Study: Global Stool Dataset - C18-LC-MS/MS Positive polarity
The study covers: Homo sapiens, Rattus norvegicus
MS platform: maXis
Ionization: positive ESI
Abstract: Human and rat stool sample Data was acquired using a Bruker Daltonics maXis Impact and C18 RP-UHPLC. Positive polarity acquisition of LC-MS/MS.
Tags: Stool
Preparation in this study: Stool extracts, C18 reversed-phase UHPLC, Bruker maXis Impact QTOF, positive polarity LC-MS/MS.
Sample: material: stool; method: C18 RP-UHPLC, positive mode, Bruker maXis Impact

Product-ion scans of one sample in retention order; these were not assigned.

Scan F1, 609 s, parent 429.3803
100.957 <0.02>
121.104 <0.03>
134.066 <0.02>
137.132 <0.03>
145.104 <0.03>
147.117 <0.03>
149.099 <1.00>
150.101 <0.12>
151.078 <0.14>
159.120 <0.02>
163.152 <0.02>
165.092 <0.02>
173.132 <0.03>
175.115 <0.02>
176.082 <0.02>
189.131 <0.03>
191.108 <0.05>
201.173 <0.02>
241.202 <0.03>
249.174 <0.02>
253.201 <0.04>
271.205 <0.03>
273.227 <0.05>
324.333 <0.05>
409.359 <0.02>
411.320 <0.02>
412.349 <0.02>

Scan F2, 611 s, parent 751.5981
121.104 <0.03>
133.104 <0.03>
135.119 <0.06>
147.119 <0.05>
149.136 <0.06>
161.134 <0.11>
175.149 <0.08>
181.127 <0.03>
189.168 <0.03>
195.141 <0.07>
207.141 <0.04>
209.156 <0.03>
215.185 <0.03>
221.157 <0.04>
223.171 <0.03>
229.164 <0.04>
235.171 <0.03>
249.189 <0.03>
261.191 <0.03>
321.264 <0.07>
339.273 <0.30>
340.279 <0.06>
341.289 <0.03>
357.285 <1.00>
358.288 <0.36>
359.299 <0.13>
375.296 <0.44>
376.297 <0.17>

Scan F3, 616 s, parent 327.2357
95.087 <0.19>
109.101 <0.11>
111.119 <0.19>
113.049 <0.12>
117.072 <0.16>
119.086 <0.09>
124.045 <0.17>
135.121 <0.10>
139.145 <0.10>
139.993 <0.11>
145.097 <0.10>
147.121 <0.14>
161.135 <0.11>
181.065 <0.09>
195.146 <0.12>
209.113 <0.10>
214.255 <0.09>
215.100 <0.10>
217.887 <0.09>
221.210 <0.11>
222.118 <0.12>
247.979 <0.10>
276.164 <0.10>
280.262 <0.09>
283.178 <0.10>
285.282 <0.10>
325.220 <0.18>
327.234 <1.00>

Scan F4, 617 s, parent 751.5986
107.087 <0.07>
121.104 <0.04>
135.120 <0.07>
137.137 <0.05>
147.119 <0.08>
149.138 <0.07>
161.137 <0.07>
163.150 <0.06>
167.115 <0.04>
168.103 <0.05>
175.150 <0.04>
195.140 <0.08>
217.163 <0.04>
221.150 <0.06>
230.166 <0.04>
235.173 <0.04>
261.183 <0.05>
275.206 <0.05>
321.271 <0.09>
323.269 <0.08>
339.273 <0.26>
340.277 <0.08>
341.286 <0.05>
357.285 <1.00>
358.288 <0.32>
359.300 <0.25>
375.295 <0.24>
376.301 <0.09>

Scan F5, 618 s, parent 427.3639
95.087 <0.02>
109.102 <0.03>
119.089 <0.03>
121.103 <0.02>
137.098 <0.06>
137.135 <0.02>
149.099 <0.17>
149.137 <0.03>
151.077 <0.04>
159.119 <0.02>
163.079 <0.04>
165.094 <1.00>
166.097 <0.14>
179.107 <0.04>
189.166 <0.02>
191.110 <0.02>
205.125 <0.16>
357.236 <0.03>
427.362 <0.03>

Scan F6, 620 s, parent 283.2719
91.057 <0.19>
93.072 <0.38>
95.088 <0.48>
97.068 <0.36>
97.103 <0.20>
105.073 <0.15>
107.088 <1.00>
108.092 <0.11>
109.103 <0.46>
111.083 <0.26>
111.118 <0.17>
121.103 <0.75>
123.120 <0.15>
125.099 <0.26>
135.119 <0.95>
136.122 <0.11>
137.134 <0.09>
139.114 <0.33>
149.135 <0.66>
150.139 <0.11>
153.130 <0.27>
163.151 <0.38>
167.146 <0.14>
177.166 <0.29>
181.161 <0.07>
191.182 <0.13>
205.201 <0.09>
247.245 <0.17>

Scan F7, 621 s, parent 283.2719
91.056 <0.25>
93.073 <0.42>
95.088 <0.49>
97.067 <0.28>
97.103 <0.28>
107.088 <1.00>
109.104 <0.46>
111.083 <0.31>
111.120 <0.12>
121.104 <0.88>
122.107 <0.11>
123.119 <0.17>
125.099 <0.23>
135.119 <0.95>
136.123 <0.15>
139.114 <0.39>
149.135 <0.79>
153.130 <0.33>
163.150 <0.44>
165.168 <0.08>
167.146 <0.19>
177.168 <0.28>
181.161 <0.11>
191.183 <0.16>
195.177 <0.08>
205.199 <0.08>
209.192 <0.08>
247.247 <0.15>

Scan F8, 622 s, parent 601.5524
109.104 <0.06>
111.119 <0.05>
121.104 <0.09>
125.098 <0.09>
135.119 <0.18>
139.114 <0.14>
143.109 <0.06>
149.135 <0.17>
153.130 <0.16>
157.125 <0.08>
163.151 <0.15>
167.146 <0.15>
171.141 <0.09>
177.167 <0.13>
181.162 <0.14>
185.157 <0.09>
191.183 <0.11>
195.178 <0.11>
199.173 <0.09>
209.194 <0.09>
213.188 <0.09>
227.204 <0.07>
247.247 <0.59>
248.250 <0.12>
265.258 <0.86>
266.261 <0.17>
283.269 <1.00>
284.272 <0.19>

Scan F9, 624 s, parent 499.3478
109.104 <0.05>
120.146 <0.05>
135.123 <0.08>
139.110 <0.05>
195.111 <0.09>
237.125 <0.05>
238.118 <0.05>
245.148 <0.07>
317.250 <0.07>
323.257 <0.06>
325.202 <0.07>
335.262 <0.34>
336.264 <0.13>
336.311 <0.06>
415.250 <0.08>
433.263 <0.10>
451.265 <0.05>
451.276 <0.05>
469.379 <0.06>
479.351 <0.07>
480.333 <0.07>
481.336 <0.32>
482.337 <0.10>
483.340 <0.07>
490.848 <0.06>
496.330 <0.05>
497.346 <0.16>
499.349 <1.00>

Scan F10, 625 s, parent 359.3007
95.090 <0.34>
107.086 <0.44>
109.104 <0.23>
121.103 <0.66>
123.118 <0.17>
133.103 <0.37>
135.121 <0.39>
147.083 <0.17>
147.120 <0.25>
149.135 <1.00>
151.114 <0.16>
153.096 <0.17>
159.121 <0.23>
163.111 <0.20>
163.151 <0.38>
165.133 <0.20>
167.108 <0.18>
175.147 <0.17>
177.133 <0.16>
177.165 <0.36>
189.163 <0.27>
195.139 <0.23>
203.185 <0.17>
209.155 <0.22>
217.164 <0.19>
249.190 <0.19>
263.204 <0.20>
359.302 <0.36>

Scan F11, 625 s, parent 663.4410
109.071 <0.02>
147.115 <0.03>
187.008 <0.04>
191.008 <0.02>
244.044 <0.02>
247.040 <0.02>
301.119 <0.02>
302.119 <0.02>
303.109 <0.02>
323.261 <0.02>
337.196 <0.02>
342.188 <0.03>
343.171 <0.03>
345.183 <0.05>
353.243 <0.02>
359.197 <0.03>
359.238 <0.02>
361.278 <0.03>
363.251 <0.03>
363.280 <0.03>
375.190 <0.02>
438.482 <0.02>
605.443 <0.06>
606.432 <0.03>
607.445 <0.02>
660.478 <0.02>
661.410 <0.03>
663.441 <1.00>

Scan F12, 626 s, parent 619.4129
133.101 <0.02>
147.048 <0.02>
155.076 <0.02>
177.163 <0.02>
180.107 <0.02>
189.165 <0.01>
231.143 <0.01>
261.129 <0.02>
283.268 <0.02>
301.159 <0.04>
307.198 <0.01>
314.107 <0.01>
319.229 <0.28>
319.273 <0.02>
320.231 <0.08>
321.243 <0.08>
322.053 <0.01>
323.213 <0.01>
323.261 <0.45>
327.231 <0.03>
357.289 <0.01>
359.278 <0.02>
478.001 <0.02>
540.016 <0.03>
561.405 <0.06>
562.417 <0.04>
563.414 <0.02>
619.415 <1.00>

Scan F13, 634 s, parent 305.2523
95.085 <0.18>
107.088 <0.26>
119.088 <0.18>
121.102 <0.23>
131.085 <0.16>
145.104 <0.25>
147.119 <0.37>
157.103 <0.21>
159.118 <0.64>
161.134 <0.28>
171.121 <0.36>
173.137 <0.34>
177.162 <0.17>
185.133 <0.18>
187.153 <0.21>
193.152 <0.16>
199.154 <0.23>
201.166 <1.00>
202.173 <0.33>
213.168 <0.26>
227.183 <0.16>
228.185 <0.17>
229.198 <0.20>
231.177 <0.20>
269.237 <0.26>
270.234 <0.18>
287.240 <0.38>
288.248 <0.19>

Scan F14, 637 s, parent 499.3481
92.057 <0.10>
144.077 <0.11>
156.074 <0.11>
166.099 <0.15>
171.054 <0.12>
173.131 <0.10>
176.151 <0.11>
189.118 <0.10>
195.096 <0.10>
207.098 <0.10>
290.168 <0.12>
290.923 <0.10>
314.084 <0.11>
329.255 <0.11>
335.264 <0.34>
375.181 <0.12>
384.188 <0.10>
388.192 <0.11>
389.941 <0.13>
413.240 <0.15>
431.255 <0.10>
449.268 <0.11>
480.351 <0.13>
481.343 <0.24>
482.329 <0.12>
496.349 <0.17>
497.367 <0.47>
499.352 <1.00>

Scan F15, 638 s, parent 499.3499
119.089 <0.10>
135.079 <0.09>
135.123 <0.11>
136.118 <0.10>
137.056 <0.09>
139.044 <0.11>
147.118 <0.11>
155.018 <0.18>
156.094 <0.10>
165.094 <0.11>
200.109 <0.11>
205.168 <0.11>
213.160 <0.10>
215.066 <0.10>
249.107 <0.12>
257.815 <0.09>
271.097 <0.10>
275.870 <0.09>
277.164 <0.10>
277.218 <0.09>
335.263 <0.25>
359.092 <0.09>
418.149 <0.10>
481.337 <0.23>
482.336 <0.13>
497.272 <0.12>
497.364 <0.57>
499.344 <1.00>

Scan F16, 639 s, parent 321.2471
97.106 <0.10>
105.075 <0.05>
107.087 <0.05>
110.068 <0.05>
118.063 <0.06>
121.103 <0.05>
127.112 <0.05>
133.103 <0.06>
137.115 <0.05>
139.016 <0.06>
147.121 <0.07>
149.133 <0.08>
159.119 <0.10>
165.093 <0.10>
173.134 <0.08>
181.094 <0.05>
189.169 <0.06>
191.180 <0.09>
193.077 <0.06>
203.171 <0.05>
213.080 <0.05>
229.201 <0.09>
237.147 <0.05>
247.253 <0.07>
269.223 <0.07>
276.335 <0.06>
287.236 <0.17>
321.245 <1.00>

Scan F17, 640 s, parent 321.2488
93.069 <0.03>
95.018 <0.03>
105.075 <0.04>
107.084 <0.03>
108.085 <0.03>
119.084 <0.06>
121.102 <0.07>
133.104 <0.06>
135.117 <0.07>
147.117 <0.07>
156.097 <0.04>
175.150 <0.07>
186.120 <0.03>
187.158 <0.05>
193.122 <0.03>
197.184 <0.04>
201.169 <0.09>
209.234 <0.03>
216.095 <0.03>
217.081 <0.03>
238.110 <0.03>
247.247 <0.07>
252.131 <0.05>
265.256 <0.04>
269.227 <0.06>
287.243 <0.07>
305.258 <0.04>
321.245 <1.00>

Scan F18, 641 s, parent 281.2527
91.056 <0.38>
93.075 <0.16>
95.088 <0.53>
97.067 <0.36>
97.104 <0.24>
105.071 <0.64>
107.087 <1.00>
109.102 <0.77>
121.103 <0.76>
123.119 <0.77>
125.099 <0.24>
133.103 <0.28>
134.109 <0.19>
135.119 <0.66>
139.113 <0.36>
141.127 <0.17>
147.118 <0.34>
149.027 <0.72>
149.135 <0.89>
150.139 <0.22>
161.134 <0.27>
163.150 <0.44>
167.141 <0.41>
175.148 <0.18>
177.166 <0.20>
205.201 <0.23>
247.246 <0.20>
265.258 <0.19>

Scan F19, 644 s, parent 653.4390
173.011 <0.14>
185.016 <0.13>
189.009 <0.11>
215.060 <0.43>
217.054 <0.13>
271.087 <0.51>
273.083 <0.16>
284.095 <0.13>
285.099 <0.20>
289.099 <0.10>
299.119 <0.21>
321.246 <0.11>
337.177 <0.12>
352.179 <0.25>
353.184 <0.26>
354.186 <0.14>
355.184 <0.43>
356.186 <0.12>
357.179 <0.33>
370.196 <0.24>
371.193 <0.87>
372.197 <0.30>
373.194 <1.00>
374.196 <0.18>
375.193 <0.21>
391.203 <0.22>
393.203 <0.13>
653.443 <0.25>

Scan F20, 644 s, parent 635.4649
134.110 <0.07>
299.255 <0.07>
321.245 <0.40>
322.245 <0.09>
322.318 <0.07>
323.250 <0.13>
327.230 <0.08>
335.123 <0.11>
335.151 <0.09>
335.217 <0.07>
335.260 <0.09>
336.216 <0.09>
337.114 <0.07>
337.213 <0.70>
338.216 <0.14>
339.195 <0.07>
339.267 <0.11>
355.221 <1.00>
356.225 <0.27>
357.232 <0.07>
373.231 <0.52>
374.229 <0.24>
375.234 <0.11>
477.750 <0.07>
633.340 <0.15>
633.417 <0.10>
633.789 <0.07>
635.466 <0.37>

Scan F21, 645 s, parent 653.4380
170.997 <0.12>
173.009 <0.20>
189.007 <0.20>
215.059 <0.42>
217.056 <0.17>
271.087 <0.38>
273.089 <0.15>
275.082 <0.15>
284.097 <0.16>
289.097 <0.22>
297.100 <0.12>
298.133 <0.12>
299.119 <0.19>
301.118 <0.12>
321.244 <0.15>
352.179 <0.13>
353.182 <0.35>
355.184 <0.44>
356.188 <0.13>
357.180 <0.17>
370.195 <0.15>
371.192 <0.61>
372.199 <0.14>
373.192 <1.00>
374.196 <0.22>
375.190 <0.28>
391.206 <0.26>
653.436 <0.29>

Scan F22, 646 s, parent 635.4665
122.075 <0.06>
151.076 <0.07>
203.109 <0.05>
225.182 <0.05>
259.218 <0.05>
321.243 <0.23>
322.244 <0.08>
327.230 <0.06>
329.237 <0.06>
334.250 <0.05>
335.225 <0.06>
335.256 <0.16>
337.105 <0.05>
337.134 <0.05>
337.212 <0.59>
338.212 <0.16>
339.206 <0.08>
355.220 <1.00>
356.223 <0.21>
371.185 <0.05>
373.232 <0.36>
374.231 <0.09>
418.144 <0.05>
481.319 <0.05>
564.280 <0.11>
633.332 <0.18>
633.430 <0.09>
635.468 <0.27>

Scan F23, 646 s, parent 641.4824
109.033 <0.03>
179.104 <0.04>
191.184 <0.05>
235.097 <0.04>
236.169 <0.06>
241.152 <0.03>
283.190 <0.03>
321.241 <0.21>
322.242 <0.04>
327.232 <0.05>
335.259 <0.04>
339.186 <0.04>
341.211 <0.04>
342.213 <0.05>
343.227 <1.00>
344.228 <0.26>
345.200 <0.06>
345.242 <0.11>
346.139 <0.04>
349.276 <0.20>
350.288 <0.05>
374.232 <0.04>
375.251 <0.05>
377.211 <0.04>
564.275 <0.07>
565.287 <0.09>
638.493 <0.04>
639.269 <0.09>

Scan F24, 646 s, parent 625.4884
321.244 <0.28>
322.248 <0.09>
323.253 <0.05>
324.251 <0.04>
325.216 <0.06>
326.221 <0.02>
327.235 <1.00>
328.238 <0.32>
329.243 <0.05>
331.230 <0.02>
622.041 <0.03>
623.039 <0.03>

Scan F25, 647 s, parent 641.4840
117.074 <0.04>
141.126 <0.05>
178.172 <0.04>
213.116 <0.04>
269.055 <0.05>
275.167 <0.08>
290.090 <0.04>
295.204 <0.05>
299.272 <0.04>
321.244 <0.30>
322.249 <0.10>
335.921 <0.05>
340.211 <0.06>
340.236 <0.06>
341.208 <0.04>
341.243 <0.05>
343.227 <1.00>
344.230 <0.23>
345.238 <0.18>
349.277 <0.15>
351.292 <0.04>
374.238 <0.07>
434.218 <0.04>
471.355 <0.04>
519.306 <0.06>
564.289 <0.06>
639.280 <0.08>
639.418 <0.06>

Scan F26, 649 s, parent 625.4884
103.043 <0.02>
109.103 <0.03>
119.087 <0.03>
127.040 <0.02>
145.102 <0.03>
195.135 <0.02>
305.247 <0.02>
321.244 <0.26>
322.247 <0.08>
323.251 <0.02>
325.223 <0.08>
327.234 <1.00>
327.294 <0.03>
328.236 <0.21>
329.205 <0.02>
329.248 <0.09>
415.977 <0.02>
540.014 <0.03>
622.040 <0.08>
623.046 <0.03>

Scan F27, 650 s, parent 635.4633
125.089 <0.08>
128.097 <0.10>
169.169 <0.09>
205.162 <0.13>
225.141 <0.09>
253.230 <0.09>
299.257 <0.09>
305.243 <0.11>
321.244 <0.52>
322.236 <0.12>
327.237 <0.30>
328.232 <0.18>
333.243 <0.10>
335.125 <0.23>
335.258 <0.38>
337.100 <0.10>
337.214 <0.46>
338.218 <0.12>
339.214 <0.14>
355.223 <1.00>
355.283 <0.11>
356.226 <0.15>
373.234 <0.49>
374.237 <0.09>
396.214 <0.11>
553.343 <0.09>
633.333 <0.53>
633.453 <0.18>

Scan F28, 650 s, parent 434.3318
105.072 <0.07>
135.118 <0.09>
137.062 <0.18>
149.099 <0.07>
149.134 <0.07>
151.078 <1.00>
152.081 <0.32>
163.075 <0.09>
170.995 <0.07>
175.115 <0.09>
177.095 <0.10>
187.031 <0.08>
191.109 <0.20>
198.134 <0.07>
203.025 <0.08>
203.110 <0.09>
204.116 <0.09>
205.124 <0.10>
215.061 <0.14>
216.057 <0.13>
231.142 <0.09>
271.088 <0.10>
321.245 <0.20>
371.201 <0.07>
373.230 <0.07>
393.196 <0.11>
432.358 <0.07>
434.331 <0.29>

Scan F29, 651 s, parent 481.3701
68.941 <0.13>
95.086 <0.13>
109.106 <0.19>
121.103 <0.19>
149.100 <0.37>
150.103 <0.18>
153.079 <0.14>
163.164 <0.13>
165.094 <1.00>
167.091 <0.12>
177.020 <0.13>
187.067 <0.17>
189.121 <0.18>
190.133 <0.12>
195.149 <0.13>
198.123 <0.12>
204.144 <0.21>
277.049 <0.13>
287.219 <0.14>
315.249 <0.15>
321.282 <0.33>
322.250 <0.12>
337.214 <0.14>
338.263 <0.12>
349.413 <0.15>
461.434 <0.16>
465.302 <0.14>
481.375 <0.46>

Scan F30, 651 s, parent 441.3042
107.049 <0.15>
119.085 <0.11>
121.102 <0.13>
149.100 <0.39>
149.135 <0.11>
150.098 <0.15>
161.130 <0.15>
163.147 <0.13>
165.093 <1.00>
173.135 <0.14>
175.147 <0.12>
177.165 <0.19>
185.131 <0.11>
187.039 <0.13>
189.170 <0.12>
191.177 <0.14>
200.159 <0.12>
203.189 <0.15>
205.125 <0.16>
215.188 <0.15>
284.138 <0.11>
327.237 <0.11>
373.230 <0.13>
375.181 <0.13>
395.216 <0.12>
421.351 <0.11>
423.367 <0.11>
441.304 <0.16>

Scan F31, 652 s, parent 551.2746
91.055 <0.01>
407.225 <0.01>
422.252 <0.02>
423.259 <0.04>
435.228 <0.02>
436.238 <0.02>
449.235 <0.04>
450.249 <0.02>
451.256 <0.07>
452.259 <0.02>
463.217 <0.02>
477.233 <0.02>
478.244 <0.02>
479.222 <0.02>
479.284 <0.02>
495.285 <0.10>
496.288 <0.04>
497.291 <0.02>
507.248 <0.01>
508.255 <0.05>
522.264 <0.02>
523.279 <0.43>
524.282 <0.13>
525.288 <0.03>
535.247 <0.02>
536.250 <0.05>
537.257 <0.03>
551.274 <1.00>

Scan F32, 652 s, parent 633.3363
45.940 <0.05>
131.023 <0.05>
144.079 <0.06>
146.124 <0.06>
170.210 <0.06>
195.074 <0.05>
233.078 <0.06>
239.107 <0.06>
303.156 <0.06>
321.246 <0.33>
322.253 <0.13>
327.233 <0.33>
329.247 <0.07>
332.255 <0.07>
333.243 <0.14>
335.130 <0.10>
335.265 <0.12>
337.212 <0.18>
339.192 <0.05>
355.220 <0.17>
356.223 <0.07>
373.229 <0.11>
374.238 <0.06>
413.334 <0.05>
513.376 <0.14>
514.379 <0.06>
521.492 <0.06>
633.338 <1.00>

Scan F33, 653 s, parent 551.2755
407.228 <0.01>
408.239 <0.01>
421.214 <0.01>
423.261 <0.03>
424.263 <0.01>
435.227 <0.02>
436.232 <0.03>
449.241 <0.03>
450.247 <0.03>
451.256 <0.07>
452.259 <0.03>
463.223 <0.03>
464.221 <0.02>
477.236 <0.02>
478.243 <0.02>
495.284 <0.13>
496.286 <0.05>
505.269 <0.01>
508.254 <0.04>
522.271 <0.02>
523.280 <0.46>
524.282 <0.17>
525.289 <0.03>
533.265 <0.01>
535.246 <0.02>
536.253 <0.06>
537.252 <0.02>
551.276 <1.00>

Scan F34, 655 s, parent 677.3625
107.089 <0.04>
135.051 <0.04>
153.968 <0.05>
168.106 <0.05>
203.036 <0.04>
213.936 <0.05>
215.060 <0.04>
294.102 <0.05>
315.216 <0.04>
321.245 <0.06>
334.169 <0.05>
337.314 <0.04>
339.200 <0.05>
341.218 <0.04>
343.233 <0.08>
373.204 <0.04>
376.325 <0.05>
377.220 <0.04>
379.269 <0.06>
381.186 <0.05>
500.299 <0.04>
518.695 <0.06>
529.850 <0.04>
557.420 <0.06>
575.431 <0.04>
609.354 <0.06>
675.445 <0.06>
677.361 <1.00>

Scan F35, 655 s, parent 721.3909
121.098 <0.05>
147.070 <0.06>
159.114 <0.06>
175.113 <0.05>
177.115 <0.07>
199.132 <0.06>
217.125 <0.06>
262.055 <0.06>
273.195 <0.06>
280.162 <0.05>
305.004 <0.05>
330.146 <0.05>
342.139 <0.05>
343.081 <0.06>
343.230 <0.06>
343.895 <0.06>
420.202 <0.06>
421.241 <0.07>
422.269 <0.07>
425.219 <0.16>
426.228 <0.08>
451.286 <0.08>
588.732 <0.06>
589.161 <0.06>
619.425 <0.06>
621.564 <0.07>
685.470 <0.09>
721.392 <1.00>

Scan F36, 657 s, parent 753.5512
125.134 <0.04>
151.076 <0.05>
165.090 <0.09>
180.104 <0.04>
321.244 <0.04>
328.158 <0.04>
390.203 <0.04>
415.241 <0.05>
421.092 <0.04>
425.347 <0.04>
451.284 <0.04>
452.287 <0.07>
453.261 <0.04>
455.109 <0.04>
455.318 <0.05>
455.356 <0.04>
457.275 <0.04>
457.329 <0.04>
533.437 <0.04>
592.443 <1.00>
593.449 <0.42>
594.460 <0.16>
608.432 <0.04>
610.456 <0.21>
611.466 <0.12>
717.530 <0.10>
718.531 <0.08>
751.528 <0.04>

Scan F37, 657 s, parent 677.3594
114.040 <0.06>
171.115 <0.07>
193.063 <0.06>
212.119 <0.07>
225.161 <0.07>
232.077 <0.07>
251.881 <0.07>
301.138 <0.07>
307.246 <0.07>
321.243 <0.10>
322.250 <0.09>
343.224 <0.09>
344.240 <0.08>
355.226 <0.11>
355.264 <0.10>
370.188 <0.07>
371.284 <0.07>
375.250 <0.08>
376.292 <0.08>
377.271 <0.07>
379.284 <0.16>
431.677 <0.07>
539.348 <0.06>
554.356 <0.06>
557.419 <0.09>
557.639 <0.07>
674.491 <0.07>
677.363 <1.00>

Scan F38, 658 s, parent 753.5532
151.078 <0.13>
165.092 <0.10>
177.099 <0.04>
180.109 <0.05>
247.202 <0.04>
293.190 <0.04>
321.245 <0.06>
328.162 <0.06>
354.184 <0.05>
425.345 <0.08>
426.359 <0.06>
455.104 <0.05>
455.321 <0.08>
457.224 <0.07>
457.336 <0.08>
473.117 <0.04>
475.112 <0.04>
592.445 <1.00>
593.448 <0.36>
593.522 <0.04>
594.455 <0.06>
595.467 <0.06>
608.442 <0.04>
610.453 <0.16>
611.463 <0.12>
612.466 <0.04>
717.527 <0.12>
718.552 <0.04>

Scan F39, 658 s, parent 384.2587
103.055 <0.06>
105.072 <0.09>
131.051 <0.26>
132.057 <0.09>
133.069 <0.12>
135.047 <1.00>
136.053 <0.12>
145.065 <0.10>
154.126 <0.07>
156.144 <0.06>
157.063 <0.07>
159.079 <0.06>
161.062 <0.20>
162.141 <0.06>
166.175 <0.06>
173.062 <0.07>
174.068 <0.07>
175.079 <0.10>
175.115 <0.06>
188.080 <0.08>
189.093 <0.11>
197.093 <0.07>
311.163 <0.12>
337.209 <0.06>
355.226 <0.12>
362.027 <0.06>
373.233 <0.08>
384.257 <0.20>

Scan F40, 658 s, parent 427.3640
107.089 <0.22>
117.078 <0.14>
121.103 <0.20>
123.079 <0.13>
137.059 <0.21>
149.094 <0.33>
149.134 <0.14>
151.078 <1.00>
156.076 <0.13>
159.118 <0.15>
165.094 <0.46>
173.129 <0.18>
177.166 <0.16>
189.169 <0.24>
191.102 <0.41>
191.181 <0.22>
199.154 <0.14>
203.113 <0.16>
203.189 <0.13>
205.124 <0.21>
217.163 <0.12>
243.144 <0.13>
355.223 <0.16>
356.231 <0.16>
367.117 <0.13>
371.181 <0.14>
401.975 <0.12>
425.218 <0.14>

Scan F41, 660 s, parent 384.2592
91.060 <0.08>
103.057 <0.17>
110.073 <0.06>
121.109 <0.09>
123.045 <0.08>
131.050 <0.22>
135.046 <1.00>
135.120 <0.08>
136.049 <0.20>
145.066 <0.10>
145.104 <0.05>
149.096 <0.07>
155.100 <0.06>
157.065 <0.06>
159.006 <0.06>
160.090 <0.05>
161.062 <0.25>
175.080 <0.13>
189.101 <0.07>
190.098 <0.07>
229.206 <0.06>
253.195 <0.06>
283.172 <0.10>
311.169 <0.06>
327.236 <0.06>
338.026 <0.05>
355.223 <0.06>
384.260 <0.19>

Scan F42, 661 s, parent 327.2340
105.070 <0.11>
135.083 <0.17>
135.117 <0.20>
145.101 <0.10>
147.115 <0.12>
148.122 <0.11>
156.979 <0.13>
157.183 <0.09>
161.128 <0.10>
164.078 <0.12>
177.016 <0.10>
179.091 <0.10>
185.102 <0.18>
193.049 <0.18>
193.954 <0.10>
194.057 <0.10>
200.148 <0.10>
235.133 <0.11>
242.109 <0.12>
247.243 <0.12>
260.843 <0.10>
261.161 <0.11>
268.181 <0.10>
269.250 <0.11>
283.066 <0.10>
312.101 <0.10>
325.122 <0.10>
327.232 <1.00>

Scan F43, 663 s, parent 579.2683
434.213 <0.02>
447.225 <0.02>
489.271 <0.03>
506.237 <0.03>
507.276 <0.03>
535.278 <1.00>
536.281 <0.37>
537.288 <0.12>
538.292 <0.04>

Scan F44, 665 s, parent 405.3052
123.082 <0.05>
150.071 <0.02>
151.078 <1.00>
152.081 <0.14>
175.114 <0.03>
177.094 <0.03>
191.109 <0.15>
205.124 <0.04>

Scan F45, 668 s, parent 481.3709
105.071 <0.10>
111.043 <0.10>
133.071 <0.10>
144.067 <0.10>
149.099 <0.23>
151.083 <0.16>
153.102 <0.10>
165.093 <0.28>
171.129 <0.11>
173.134 <0.11>
206.025 <0.10>
207.177 <0.11>
274.138 <0.12>
289.159 <0.11>
290.167 <0.10>
297.182 <0.14>
319.242 <0.11>
319.280 <0.10>
330.246 <0.10>
358.428 <0.11>
359.189 <0.11>
396.083 <0.11>
397.183 <0.10>
397.313 <0.23>
398.400 <0.11>
423.048 <0.10>
479.352 <0.29>
481.371 <1.00>

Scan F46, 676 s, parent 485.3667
123.081 <0.03>
143.069 <0.04>
162.156 <0.03>
164.193 <0.04>
166.170 <0.04>
168.038 <0.04>
172.126 <0.04>
176.063 <0.04>
191.104 <0.04>
194.128 <0.03>
203.179 <0.04>
291.226 <0.03>
298.007 <0.04>
299.150 <0.04>
302.266 <0.04>
315.245 <0.04>
321.284 <0.07>
338.007 <0.04>
341.969 <0.04>
380.707 <0.04>
397.282 <0.04>
402.357 <0.04>
403.031 <0.04>
429.338 <0.04>
482.291 <0.04>
482.380 <0.07>
483.346 <0.08>
485.366 <1.00>

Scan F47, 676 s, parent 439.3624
95.087 <0.39>
105.073 <0.31>
107.088 <0.31>
109.103 <0.73>
119.087 <0.54>
121.104 <0.47>
123.120 <0.36>
133.103 <0.77>
147.118 <0.50>
149.136 <0.71>
162.140 <0.28>
163.149 <0.45>
175.148 <0.29>
177.167 <0.37>
187.147 <0.36>
189.167 <0.75>
191.182 <1.00>
201.174 <0.48>
203.180 <0.71>
204.185 <0.39>
205.197 <0.41>
215.190 <0.30>
217.194 <0.34>
229.203 <0.32>
231.215 <0.39>
247.168 <0.39>
249.187 <0.35>
439.362 <0.42>

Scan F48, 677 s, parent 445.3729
137.098 <0.06>
149.098 <0.03>
165.093 <1.00>
166.097 <0.11>
175.112 <0.02>
177.092 <0.09>
189.094 <0.03>
191.108 <0.03>
203.109 <0.13>
204.112 <0.03>
205.126 <0.03>
217.126 <0.03>
231.140 <0.03>
427.357 <0.03>

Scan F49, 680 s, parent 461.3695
95.091 <0.11>
109.104 <0.17>
119.046 <0.12>
133.103 <0.12>
136.919 <0.11>
149.072 <0.12>
149.098 <0.45>
161.133 <0.14>
163.112 <0.11>
165.094 <1.00>
166.092 <0.28>
169.024 <0.11>
175.143 <0.11>
177.133 <0.12>
190.167 <0.11>
203.112 <0.49>
204.113 <0.11>
204.194 <0.12>
205.180 <0.12>
221.117 <0.12>
225.042 <0.20>
226.045 <0.12>
226.086 <0.11>
281.054 <0.15>
292.103 <0.12>
299.065 <0.22>
428.333 <0.14>
445.376 <0.17>

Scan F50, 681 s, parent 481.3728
107.093 <0.12>
137.058 <0.12>
137.098 <0.15>
137.142 <0.15>
159.121 <0.15>
165.094 <0.38>
167.100 <0.18>
179.072 <0.17>
183.122 <0.12>
188.940 <0.14>
191.107 <0.13>
195.067 <0.19>
203.104 <0.13>
207.034 <0.15>
223.067 <0.16>
269.191 <0.12>
294.080 <0.13>
297.067 <0.13>
299.065 <0.12>
301.065 <0.15>
380.300 <0.13>
397.175 <0.13>
427.359 <0.14>
451.352 <0.15>
461.427 <0.13>
479.354 <0.45>
479.430 <0.16>
481.372 <1.00>

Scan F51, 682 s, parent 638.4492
103.973 <0.03>
112.038 <0.04>
129.080 <0.02>
143.085 <0.02>
153.044 <0.03>
182.045 <0.33>
183.048 <0.03>
200.928 <0.03>
229.206 <0.03>
267.056 <0.03>
320.170 <0.03>
350.208 <0.03>
385.954 <0.02>
426.120 <0.04>
453.788 <0.03>
479.390 <0.06>
480.393 <0.03>
507.386 <0.05>
508.399 <0.05>
508.956 <0.03>
519.703 <0.03>
538.319 <0.03>
540.189 <0.03>
567.397 <0.02>
567.487 <0.02>
568.440 <0.03>
620.442 <0.03>
638.449 <1.00>
